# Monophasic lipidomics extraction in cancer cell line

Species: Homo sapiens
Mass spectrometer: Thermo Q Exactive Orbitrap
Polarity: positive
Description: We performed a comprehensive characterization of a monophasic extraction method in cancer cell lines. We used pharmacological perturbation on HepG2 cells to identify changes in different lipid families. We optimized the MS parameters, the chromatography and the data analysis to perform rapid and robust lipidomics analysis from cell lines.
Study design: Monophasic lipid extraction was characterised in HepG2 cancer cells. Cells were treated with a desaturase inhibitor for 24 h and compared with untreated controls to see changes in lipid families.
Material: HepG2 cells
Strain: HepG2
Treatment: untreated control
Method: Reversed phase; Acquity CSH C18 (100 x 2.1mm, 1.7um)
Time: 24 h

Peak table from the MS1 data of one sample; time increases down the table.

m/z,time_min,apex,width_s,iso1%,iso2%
879.4219,0.55,7.3e6,5,-,-
1021.4881,0.55,6.3e6,6,-,-
1034.1379,0.56,1.9e7,6,-,-
1048.6463,0.56,1.8e7,6,97,-
895.2695,0.56,1.7e7,5,-,-
901.5594,0.56,1.6e7,5,-,-
1115.0195,0.56,1.6e7,6,-,-
1114.6854,0.56,1.6e7,6,76,-
1122.0236,0.56,1.6e7,5,102,-
1055.9842,0.56,1.5e7,6,112,-
1092.6725,0.56,1.5e7,6,131,-
926.7171,0.56,1.5e7,6,-,-
933.0064,0.56,1.5e7,6,-,-
952.0181,0.56,1.5e7,5,-,-
964.5970,0.56,1.5e7,6,-,-
1107.3478,0.56,1.4e7,6,131,-
1100.0100,0.56,1.4e7,6,130,-
945.5852,0.56,1.4e7,6,-,-
951.8745,0.56,1.4e7,5,-,-
939.2954,0.56,1.4e7,6,-,-
970.8862,0.56,1.4e7,6,-,-
958.1638,0.56,1.4e7,6,-,-
920.2841,0.56,1.4e7,5,-,-
939.4395,0.56,1.4e7,6,-,-
914.1382,0.56,1.4e7,6,-,-
997.2823,0.56,1.4e7,5,98,-
932.8633,0.56,1.3e7,5,-,-
1129.3607,0.56,1.3e7,6,125,-
964.4532,0.56,1.3e7,6,-,-
977.1754,0.56,1.3e7,5,-,-
958.4503,0.56,1.3e7,5,-,-
1158.7117,0.56,1.3e7,6,-,-
851.5295,0.56,1.2e7,6,-,-
907.9921,0.56,1.2e7,6,-,-
939.1526,0.56,1.2e7,6,-,-
983.6084,0.56,1.2e7,6,-,-
951.7315,0.56,1.2e7,5,-,-
983.3220,0.56,1.2e7,6,-,-
1085.1675,0.56,1.2e7,5,188,-
1034.4734,0.56,1.2e7,5,-,-
958.3069,0.56,1.2e7,6,-,-
901.4148,0.56,1.2e7,4,-,-
1158.8760,0.56,1.2e7,6,-,-
926.5740,0.56,1.2e7,6,-,-
964.3105,0.56,1.2e7,5,-,-
636.4019,0.56,1.1e7,5,-,-
927.0034,0.56,1.1e7,6,-,-
1144.0361,0.56,1.1e7,6,117,-
895.1263,0.56,1.1e7,5,-,-
1173.5541,0.56,1.1e7,7,-,-
1136.6983,0.56,1.1e7,6,132,-
952.1611,0.56,1.1e7,5,-,-
945.4412,0.56,1.1e7,5,-,-
970.5999,0.56,1.1e7,6,-,-
971.0296,0.56,1.1e7,6,-,-
913.9953,0.56,1.1e7,6,-,-
1159.0460,0.56,1.1e7,6,-,-
983.4673,0.56,1.1e7,6,-,-
970.7431,0.56,1.1e7,6,-,-
958.0213,0.56,1.1e7,5,-,-
1092.5058,0.56,1.0e7,6,205,-
995.9004,0.56,1.0e7,5,-,-
989.7541,0.56,1.0e7,4,-,-
1063.1549,0.56,1.0e7,6,181,-
1002.1899,0.56,1.0e7,5,-,-
1077.8315,0.56,1.0e7,5,168,-
882.5477,0.56,1.0e7,5,-,-
840.7731,0.56,1.0e7,5,-,-
824.2637,0.56,1.0e7,6,-,-
1008.6236,0.56,1.0e7,6,-,-
1151.3740,0.56,9.7e6,6,135,-
996.0441,0.56,9.7e6,5,-,-
901.7003,0.56,9.6e6,6,-,-
977.3192,0.56,9.6e6,5,-,-
1099.8433,0.56,9.5e6,6,208,-
933.2928,0.56,9.4e6,5,-,-
1115.3523,0.56,9.4e6,6,-,-
807.6273,0.56,9.3e6,6,-,-
989.8970,0.56,9.3e6,5,-,-
1008.4796,0.56,9.2e6,6,-,-
1021.0584,0.56,9.1e6,5,-,-
889.2664,0.56,9.1e6,5,-,-
1107.1809,0.56,9.1e6,6,200,-
857.1573,0.56,9.0e6,4,-,-
983.1780,0.56,8.9e6,6,-,-
945.8719,0.56,8.8e6,6,-,-
1173.8879,0.56,8.8e6,6,-,-
796.6217,0.56,8.7e6,4,-,-
801.9998,0.56,8.7e6,5,-,-
829.6410,0.56,8.7e6,6,-,-
971.1722,0.56,8.6e6,5,-,-
824.1384,0.56,8.6e6,5,-,-
1002.4772,0.56,8.6e6,6,-,-
846.1513,0.56,8.5e6,6,-,-
976.8893,0.56,8.5e6,6,-,-
1180.8905,0.56,8.5e6,6,-,-
1033.6375,0.56,8.5e6,6,199,-
1159.2126,0.56,8.4e6,6,-,-
824.0128,0.56,8.4e6,5,-,-
813.2569,0.56,8.4e6,5,-,-
